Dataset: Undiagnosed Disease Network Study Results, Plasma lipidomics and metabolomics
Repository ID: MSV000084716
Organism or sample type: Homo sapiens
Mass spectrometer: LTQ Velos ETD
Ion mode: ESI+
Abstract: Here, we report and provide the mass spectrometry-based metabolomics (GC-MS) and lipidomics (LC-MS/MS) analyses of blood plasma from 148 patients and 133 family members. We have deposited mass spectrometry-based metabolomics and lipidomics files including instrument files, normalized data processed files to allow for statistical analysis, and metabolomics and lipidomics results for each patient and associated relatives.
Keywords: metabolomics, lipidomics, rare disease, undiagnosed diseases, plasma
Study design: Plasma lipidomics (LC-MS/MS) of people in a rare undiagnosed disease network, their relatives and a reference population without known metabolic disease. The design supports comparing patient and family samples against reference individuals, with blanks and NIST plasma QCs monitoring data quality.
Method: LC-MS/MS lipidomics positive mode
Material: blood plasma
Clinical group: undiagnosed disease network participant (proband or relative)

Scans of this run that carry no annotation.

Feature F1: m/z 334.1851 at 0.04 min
strong (>30%): 317.123 171.053 316.206 114.937 97.100 101.058 112.995 168.967 167.049
medium (5-30%): 299.116 149.005 111.079 99.055 157.034 108.999 256.969 204.043 123.005

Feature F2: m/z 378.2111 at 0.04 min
strong (>30%): 97.064 99.044 360.212 115.076 131.071 293.916 141.091 315.101 212.857 198.987

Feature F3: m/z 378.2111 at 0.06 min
strong (>30%): 361.195 360.215 98.974 248.132
medium (5-30%): 343.253 114.922 140.960 157.031 315.091 333.184 96.971 123.047 94.983 101.090 320.088 301.281 336.331 342.348

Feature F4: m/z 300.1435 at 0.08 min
strong (>30%): 283.162
medium (5-30%): 282.272 264.248 237.195
weak (<5%): 239.177

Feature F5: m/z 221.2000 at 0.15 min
strong (>30%): 203.176
medium (5-30%): 175.107 161.065 179.190 133.010 159.160 137.142 112.978 147.155
weak (<5%): 162.137 204.258

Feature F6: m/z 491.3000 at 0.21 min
strong (>30%): 473.324 433.233 474.311 431.137
medium (5-30%): 455.336 403.250 123.012 417.228 463.224 456.248 329.136 391.163 415.263 371.169 447.336 252.180 301.189 383.134

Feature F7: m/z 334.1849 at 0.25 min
strong (>30%): 317.132 171.047 316.164 96.992 101.002
medium (5-30%): 114.981 148.961 169.070 109.075 113.036 167.052 111.003 141.086 131.112 123.065 299.208 257.078 204.137

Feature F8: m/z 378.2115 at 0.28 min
strong (>30%): 99.044 97.064 360.218 101.060 345.305 113.060 141.091 139.075 115.075 142.100 246.995 171.214 157.086 292.976 365.194
medium (5-30%): 325.320 96.079 193.948

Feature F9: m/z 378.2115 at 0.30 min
strong (>30%): 360.132 361.235 343.092
medium (5-30%): 248.113 97.132 318.169 111.045 136.980 99.019 122.991 141.062 115.074 292.860 101.089 95.072 335.142 157.066 171.048

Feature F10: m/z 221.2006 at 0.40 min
strong (>30%): 203.076
medium (5-30%): 175.180 179.130 163.073 133.021 165.157 125.011
weak (<5%): 113.124

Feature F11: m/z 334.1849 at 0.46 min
strong (>30%): 317.163 171.018 97.000 100.982 316.076 299.088 112.986 169.053 114.973
medium (5-30%): 149.059 166.984 110.962 157.014 109.033 123.024 141.074 257.101 99.014

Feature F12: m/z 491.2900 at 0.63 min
strong (>30%): 473.132 474.294
medium (5-30%): 431.087 403.233 456.233 455.323 371.242 359.273 433.229 415.157 428.527 410.275 417.203 446.413 289.128 391.241 407.151 361.284

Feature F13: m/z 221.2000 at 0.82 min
strong (>30%): 203.198
medium (5-30%): 175.082 163.155 193.125 125.055 161.139 179.098 151.025 177.196
weak (<5%): 113.002 119.162

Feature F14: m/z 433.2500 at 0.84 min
strong (>30%): 415.265 416.289 373.139
medium (5-30%): 345.100 321.004 414.426 397.266 313.123 322.880 424.286 141.038 210.978 285.042 127.159 271.078 351.093 307.106 356.361

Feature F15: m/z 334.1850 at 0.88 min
strong (>30%): 317.197 316.368 115.058 97.096 171.038 149.007 101.066 113.067 108.990 169.063 167.070 123.062
medium (5-30%): 141.103 157.140 155.059 99.041 299.249 111.069

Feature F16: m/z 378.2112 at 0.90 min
strong (>30%): 361.154 360.175 343.124
medium (5-30%): 100.952 97.094 114.966 99.031 122.997 171.114 113.076 157.005 315.124 248.118 111.001 109.079 85.034 320.135 139.063

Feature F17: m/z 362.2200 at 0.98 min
strong (>30%): 345.258 344.328
medium (5-30%): 327.199 99.070 113.108 157.053 97.052 302.337 299.207 123.008 110.994 317.279 109.137 141.110 101.087 343.306 276.847 285.188

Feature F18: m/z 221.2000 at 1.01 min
strong (>30%): 203.067
medium (5-30%): 175.115 163.212 161.150 179.165 185.131 127.071 193.062 151.098 178.202 149.084
weak (<5%): 204.140

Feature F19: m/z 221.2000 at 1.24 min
strong (>30%): 203.136 175.127
medium (5-30%): 163.129 179.098 185.104 161.128 193.227 147.152 136.084 204.244 165.179 137.093 189.077 109.040 111.000
weak (<5%): 125.024 176.000

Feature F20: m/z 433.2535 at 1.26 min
strong (>30%): 416.263 415.165 373.212 320.987
medium (5-30%): 398.308 397.243 345.310 323.094 293.227 375.100 389.198 149.098 324.211 289.312 181.042 127.162 275.220 403.398

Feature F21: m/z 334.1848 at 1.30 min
strong (>30%): 317.155 171.017 101.035 115.020 113.029 97.024 169.043
medium (5-30%): 167.005 98.974 316.236 299.172 108.980 149.068 110.984 204.165 271.130 157.085 124.959

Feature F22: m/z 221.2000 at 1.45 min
strong (>30%): 203.099 175.157
medium (5-30%): 160.985 177.216 163.198 165.077 133.005 178.214 151.136 107.093 149.086 179.100 135.138 125.068 185.145 189.142 204.204 162.099

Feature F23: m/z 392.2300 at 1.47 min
strong (>30%): 374.268 375.251 357.137 279.045 113.079 148.990 123.115 356.381
medium (5-30%): 97.085 157.089 150.002 167.137 99.063 346.227 280.113 332.190 115.026 125.146

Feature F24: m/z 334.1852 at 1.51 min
strong (>30%): 317.188 171.097 101.003 316.342 115.060 112.978 169.032 97.081 148.975
medium (5-30%): 299.220 99.137 167.002 109.118 123.068 257.172 155.117 141.031 157.028

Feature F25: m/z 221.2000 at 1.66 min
strong (>30%): 203.189 175.119 163.037
medium (5-30%): 179.169 109.081 193.148 161.139 165.084 133.033 177.088 136.154 189.073 113.055
weak (<5%): 111.122 204.124 147.043 185.014

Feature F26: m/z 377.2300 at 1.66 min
strong (>30%): 123.081 229.120 109.101 341.356 151.147 219.994 359.219 110.039 359.241

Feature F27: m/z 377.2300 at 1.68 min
strong (>30%): 359.235
medium (5-30%): 360.297 319.215 342.244 317.144 249.211 333.324 331.295 335.262 289.269 123.069 175.114 153.088 157.115 303.264 215.206
weak (<5%): 237.193 137.041

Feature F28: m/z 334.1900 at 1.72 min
strong (>30%): 317.129 316.366 101.024 171.122 97.031 169.096 114.974 113.007
medium (5-30%): 99.030 148.999 109.091 167.103 298.972 156.970 155.001 111.062 204.074 267.124

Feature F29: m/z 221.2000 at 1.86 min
strong (>30%): 203.180 175.141
medium (5-30%): 161.053 193.064 133.054 109.075 123.071 113.019 177.119 135.091 105.073 163.110 185.035 165.110
weak (<5%): 189.186 204.156

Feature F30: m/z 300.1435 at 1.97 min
strong (>30%): 283.121 282.144
medium (5-30%): 255.117 241.044 264.249 254.074
weak (<5%): 240.129 265.197
